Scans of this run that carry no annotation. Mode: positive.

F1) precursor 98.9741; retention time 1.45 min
98.974 100
87.524 7

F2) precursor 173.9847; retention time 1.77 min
155.975 100
173.983 64
131.929 37
132.952 25
167.971 25
150.015 24
156.974 24
111.984 21
150.967 21
132.003 15
133.929 13
125.988 12
115.957 11
139.983 11
154.965 11
111.953 10
115.039 10
131.952 10

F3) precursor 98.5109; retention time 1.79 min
87.003 100
96.009 35
86.006 14
90.944 11

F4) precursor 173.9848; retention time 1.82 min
173.985 100
155.974 43
150.970 27
132.961 22
149.947 19
111.984 12
131.932 10
126.991 9
149.987 9
133.929 8
149.930 8
158.011 7
144.995 7
149.013 7
116.997 7
150.013 7
114.959 6
132.935 6

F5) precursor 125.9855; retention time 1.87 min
84.958 100
102.935 9
120.974 6
103.129 3

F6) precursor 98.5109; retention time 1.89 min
98.511 100
87.001 40
96.007 33
84.500 6
89.508 5

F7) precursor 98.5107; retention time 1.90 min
87.003 100
86.005 26
96.007 25
88.003 15
77.004 12
90.945 8

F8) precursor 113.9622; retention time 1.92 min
113.962 100
90.944 13
90.017 7
108.943 6

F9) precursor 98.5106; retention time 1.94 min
87.002 100
97.010 31
86.005 12
90.946 8

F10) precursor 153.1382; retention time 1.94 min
153.138 100
121.001 15
122.055 15
131.978 15
142.031 11
97.988 11
142.968 10
148.978 10
98.974 9
111.082 9
105.073 9
107.956 9
130.965 9
135.100 8
109.064 8
131.959 8
93.065 7
134.063 7

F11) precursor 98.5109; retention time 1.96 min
96.008 100
87.003 66
86.005 30
88.005 18
77.999 17
97.007 16
95.978 13

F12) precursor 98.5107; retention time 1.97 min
87.004 100
96.009 36
90.949 25
86.006 17
95.029 13
77.998 12
84.944 8

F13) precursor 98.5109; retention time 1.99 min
87.004 100
96.010 70
87.033 13
96.107 7

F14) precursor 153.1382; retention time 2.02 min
153.137 100
141.033 17
127.966 10
109.963 9
131.946 6

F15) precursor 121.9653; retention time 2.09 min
121.966 100
90.949 13
99.943 11
96.029 10
81.952 9
98.973 8
103.037 5

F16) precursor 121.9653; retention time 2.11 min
121.966 100
119.015 12
113.963 10
118.096 6
101.017 5

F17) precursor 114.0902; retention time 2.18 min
114.090 100
90.945 16
100.941 6
102.958 3
104.010 3
108.958 3

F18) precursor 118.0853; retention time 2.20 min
118.084 100
98.978 6
115.048 4

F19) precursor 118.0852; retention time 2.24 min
118.085 100
98.019 9

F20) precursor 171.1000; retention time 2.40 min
171.100 100
167.010 17
112.013 16
145.072 15
148.998 15
148.012 13
151.960 13
159.052 12
131.927 12
142.036 12
128.988 10
78.994 9
111.075 9
112.078 9
143.000 9
169.005 9
84.960 9
98.970 9

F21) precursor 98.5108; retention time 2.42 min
87.003 100
96.008 79
86.007 23
88.005 19
77.997 17
97.009 11
90.947 10

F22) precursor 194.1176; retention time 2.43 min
194.119 100
151.951 24
135.047 24
184.072 14
107.965 13
177.109 13
192.124 12
171.960 12
151.929 11
153.979 11
154.993 11
117.089 10
153.948 10
114.947 9
156.968 9
168.991 9
169.959 9
176.949 8

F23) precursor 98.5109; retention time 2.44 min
96.009 100
87.002 35
86.004 19
86.951 11
95.008 9
95.029 8

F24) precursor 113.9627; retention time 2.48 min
113.963 100
90.945 22
97.010 5
89.950 5
91.057 3
108.958 2

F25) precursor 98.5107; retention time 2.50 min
87.003 100
96.008 58
95.009 14
77.998 10
93.033 10
90.942 7
74.952 6
96.062 5
96.101 5
87.959 4
95.922 4

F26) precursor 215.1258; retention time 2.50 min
215.123 100
191.971 31
174.955 14
209.978 10
132.957 9
150.967 9
133.928 7
131.931 7
193.004 6
149.878 5
115.954 5
155.971 5
201.132 5
174.978 5
186.922 5
134.969 4
167.976 4
149.943 4

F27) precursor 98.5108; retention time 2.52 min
87.003 100
96.008 56
77.995 5
96.998 4
95.009 4

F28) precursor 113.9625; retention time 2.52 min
113.962 100
90.947 60
100.945 10
107.026 8
91.053 7
88.949 7
108.959 7

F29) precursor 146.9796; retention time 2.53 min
146.980 100
123.963 77
133.958 19
124.005 16
94.000 8
97.992 7
134.965 7
130.084 7
123.021 6
123.910 6
122.019 5
142.025 5
145.028 4

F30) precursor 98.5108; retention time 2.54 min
87.003 100
96.008 94
77.995 11
90.006 8
90.904 4

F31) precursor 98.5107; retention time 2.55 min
87.003 100
96.008 82
77.997 21
82.002 13
90.947 8
95.011 8
86.003 6
74.938 5
81.934 5
96.097 3

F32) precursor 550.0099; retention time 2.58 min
526.990 100
525.994 24
526.504 18
527.996 18
366.054 15
84.900 14
451.108 14
424.421 12
313.039 11
504.139 11
282.261 11
325.125 11
400.234 11
454.380 11
417.007 10
538.970 10
539.608 9
113.959 9

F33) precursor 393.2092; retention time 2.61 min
393.209 100
284.995 12
350.977 9
151.115 9
333.896 9
315.126 8
143.104 8
316.154 8
243.004 7
251.977 7
130.982 7
147.082 7
202.953 7
246.893 7
272.888 7
330.184 7
359.872 7
374.016 7

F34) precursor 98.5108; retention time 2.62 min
87.001 100
96.008 88
95.012 20
76.999 11
90.943 9
88.003 5

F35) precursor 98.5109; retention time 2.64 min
87.003 100
96.008 22
95.011 16
77.995 15
86.007 8
87.075 6
82.995 6
97.011 6

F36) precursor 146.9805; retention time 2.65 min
123.963 100
146.980 61
132.964 27
124.014 22
133.964 14
99.981 11
130.848 10
121.958 9
130.011 8
132.055 7

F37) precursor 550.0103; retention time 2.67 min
526.997 100
526.506 17
527.488 15
321.933 15
540.504 14
527.999 13
115.959 11
358.009 11
301.870 10
510.019 10
502.833 9
492.141 9
232.943 8
333.136 8
410.993 8
74.930 8
461.233 8
532.002 8

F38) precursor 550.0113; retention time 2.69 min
526.995 100
527.480 49
247.931 34
526.509 32
133.966 26
508.297 22
535.527 19
456.917 18
471.762 17
221.888 17
249.907 17
273.124 17
460.850 17
527.238 17
536.998 17
233.991 16
437.911 16
484.162 16

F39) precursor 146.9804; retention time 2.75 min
123.963 100
146.981 57
133.956 18
110.972 13
114.997 13
139.982 13
124.017 12
144.970 10
104.042 10
108.956 10
134.008 8

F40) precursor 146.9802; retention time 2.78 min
123.963 100
146.981 96
124.010 31
122.969 20
133.027 14
123.006 13
124.993 10
101.000 9

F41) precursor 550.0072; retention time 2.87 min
526.999 100
527.496 43
115.959 30
526.517 30
378.988 21
540.506 21
133.963 21
422.215 18
182.130 17
379.195 17
509.117 17
404.842 15
151.981 15
476.945 15
279.053 14
511.538 14
391.924 13
531.489 13

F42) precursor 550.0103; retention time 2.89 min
526.994 100
526.514 13
438.844 13
527.497 12
115.959 12
397.908 12
467.427 12
499.878 12
467.768 12
348.981 11
425.179 11
373.144 11
411.016 11
351.266 10
528.219 9
487.169 9
419.019 9
131.006 8

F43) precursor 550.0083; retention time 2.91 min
526.991 100
527.500 45
526.483 36
115.958 24
133.971 22
531.512 21
538.497 21
316.166 20
481.074 19
484.529 19
301.978 18
432.820 18
443.003 18
247.933 17
274.880 15
323.811 14
431.876 14
92.939 14

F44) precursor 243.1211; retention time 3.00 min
133.994 100
177.977 87
197.012 87
220.988 87
215.928 84
233.917 76
198.996 74
218.983 71
233.051 68
239.043 68
118.938 63
200.979 63
231.101 63
123.076 61
157.990 61
224.002 55
183.140 53
173.977 50

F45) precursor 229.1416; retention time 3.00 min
229.139 100
140.999 17
202.985 13
123.012 11
182.986 10
219.095 10
149.058 9
139.078 8
142.990 8
181.948 8
225.061 8
165.113 7
157.126 7
99.033 7
163.935 7
184.957 6
188.998 6
115.973 5

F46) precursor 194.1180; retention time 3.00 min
194.120 100
135.043 48
153.011 17
145.092 17
171.959 17
176.965 14
179.001 14
164.063 13
153.948 11
177.968 11
151.950 10
171.919 10
108.961 8
109.926 8
124.965 8
184.056 5

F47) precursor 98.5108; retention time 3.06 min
96.008 100
87.003 95
77.997 12
86.975 8
87.067 3
86.003 3

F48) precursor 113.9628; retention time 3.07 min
113.963 100
90.945 39
100.942 19
98.020 10
100.029 9
108.009 8
95.044 6
108.958 6

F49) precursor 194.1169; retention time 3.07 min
194.120 100
151.946 30
171.959 19
171.989 19
147.062 16
171.073 16
136.931 14
183.019 12
184.928 12
79.021 11
107.960 11
108.957 10
170.981 10
169.947 8
177.108 8
164.986 8
177.009 8
153.952 5

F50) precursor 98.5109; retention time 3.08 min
87.002 100
96.007 97
82.997 8
77.996 8
88.002 8
77.000 7
86.007 7

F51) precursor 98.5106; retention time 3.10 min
96.007 100
87.003 88
86.944 10
96.100 10
95.007 9
77.996 9
90.012 9
82.996 7
86.006 7
90.950 6
77.984 4

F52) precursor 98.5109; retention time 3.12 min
87.002 100
96.008 70
77.996 14
88.023 6
90.947 6
97.009 5
90.006 5
76.999 5
75.025 4
95.981 2

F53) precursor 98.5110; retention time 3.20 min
87.002 100
96.008 66
87.062 9

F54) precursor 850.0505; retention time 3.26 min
807.994 100
850.048 38
320.859 13
809.003 12
509.563 11
455.798 11
459.156 11
753.923 11
840.395 11
560.980 10
821.062 9
202.044 9
491.310 9
395.918 8
457.039 8
543.950 8
743.566 8
210.923 8

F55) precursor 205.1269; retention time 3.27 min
205.128 100
163.969 24
198.996 23
174.163 22
181.983 22
177.017 21
180.984 19
123.962 17
150.007 15
187.121 15
197.009 14
199.998 12
112.960 12
131.965 12
138.987 12
176.013 11
98.971 11
119.961 11

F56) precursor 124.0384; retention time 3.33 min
124.037 100
113.965 25
99.945 14
91.026 9
100.030 8

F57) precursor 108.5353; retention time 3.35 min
87.004 100
96.009 94
76.999 53
95.030 47
85.944 35

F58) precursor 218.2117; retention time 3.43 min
218.213 100
106.083 7
80.952 5
135.955 5
150.964 4
161.132 4
156.995 4
198.112 4
202.205 4
98.976 4
215.108 3
133.959 3
158.014 3
166.947 3
134.891 3
107.017 3
140.001 3
170.037 2

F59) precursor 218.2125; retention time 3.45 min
218.212 100
212.988 5
139.998 5
192.033 4
102.089 4
215.072 4
174.974 4
108.079 3
201.154 3
211.023 3
109.067 3
200.202 3
145.171 3
176.972 3
166.950 3
195.020 2
149.134 2
177.116 2

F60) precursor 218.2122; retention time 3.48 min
218.211 100
200.201 6
187.038 3
173.985 3
126.969 3
145.082 3
195.070 2
85.097 2
194.002 2
201.106 2
207.978 2
177.005 2
199.087 2
105.069 2
152.968 2
149.010 2
194.915 2
212.946 2

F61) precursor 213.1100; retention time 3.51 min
213.108 100
84.957 26
131.927 16
172.978 16
125.984 16
172.958 15
167.988 15
167.949 15
194.993 14
176.052 12
143.992 11
130.047 11
185.033 10
129.069 10
195.142 9
87.064 8
196.123 8
133.039 7

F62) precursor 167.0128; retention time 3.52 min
143.996 100
84.958 89
125.986 83
162.008 21
124.007 19
161.983 16
117.956 11
163.009 11
146.026 11
113.004 10
85.936 10
132.046 10
145.023 10
160.958 9
97.966 8
125.961 8
149.956 8
102.964 8

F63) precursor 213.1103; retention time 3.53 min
213.111 100
143.997 21
131.929 16
172.959 16
162.007 13
133.082 12
125.983 12
161.105 11
189.012 10
190.977 9
195.116 9
205.088 9
135.969 8
190.017 8
130.996 8
129.939 7
113.070 7
167.957 7

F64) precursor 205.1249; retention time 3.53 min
205.125 100
121.963 55
163.967 42
181.977 30
81.071 23
159.949 19
176.018 18
155.991 17
181.947 17
98.977 15
192.085 15
148.044 14
169.060 14
175.070 13
163.012 13
186.025 13
154.968 11
115.975 10

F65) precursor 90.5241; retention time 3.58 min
87.003 100
88.023 29
79.016 12
77.997 4

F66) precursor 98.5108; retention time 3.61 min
87.002 100
96.007 80
95.008 11
86.001 9
97.007 7
78.001 7
82.996 5
80.936 4
90.004 4

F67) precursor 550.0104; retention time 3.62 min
526.997 100
527.495 37
133.973 22
115.959 20
531.503 15
398.137 12
527.988 12
537.498 11
485.866 10
518.234 10
534.504 10
452.944 9
154.996 9
145.053 9
231.036 9
416.993 9
431.880 9
479.725 9

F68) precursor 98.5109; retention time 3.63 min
87.003 100
96.009 57
87.099 9
88.026 8
97.009 7
90.009 7
78.002 6
86.000 5
92.015 5

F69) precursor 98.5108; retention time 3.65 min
87.003 100
96.008 53
86.007 18
95.010 8
77.997 5
90.946 5
87.111 5

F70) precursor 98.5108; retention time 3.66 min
87.003 100
96.008 81
86.006 15
77.998 6

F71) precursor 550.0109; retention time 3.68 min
526.997 100
527.491 35
490.501 24
531.996 19
232.881 13
540.504 13
351.095 13
412.857 13
495.991 13
525.701 13
115.958 12
275.699 12
486.159 12
413.473 12
83.021 12
389.230 12
508.013 12
515.015 12

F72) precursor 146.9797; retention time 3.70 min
146.979 100
123.964 81
121.965 19
123.009 16
128.066 9
142.055 9
106.903 8
133.960 6
124.964 5

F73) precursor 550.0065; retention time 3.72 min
526.996 100
470.992 28
115.956 24
481.173 17
404.492 17
527.503 16
526.515 15
245.046 14
480.207 12
538.092 12
526.470 11
256.959 10
538.519 10
547.316 10
149.013 10
377.038 10
487.996 10
95.010 9

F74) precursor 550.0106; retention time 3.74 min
526.995 100
115.959 54
526.513 36
527.496 28
339.219 16
531.509 16
133.968 16
507.130 15
413.072 14
526.002 14
538.504 14
121.959 12
184.952 12
386.114 12
395.935 12
399.042 12
547.697 11
259.925 11

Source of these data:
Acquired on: maXis
Run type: blank
Study: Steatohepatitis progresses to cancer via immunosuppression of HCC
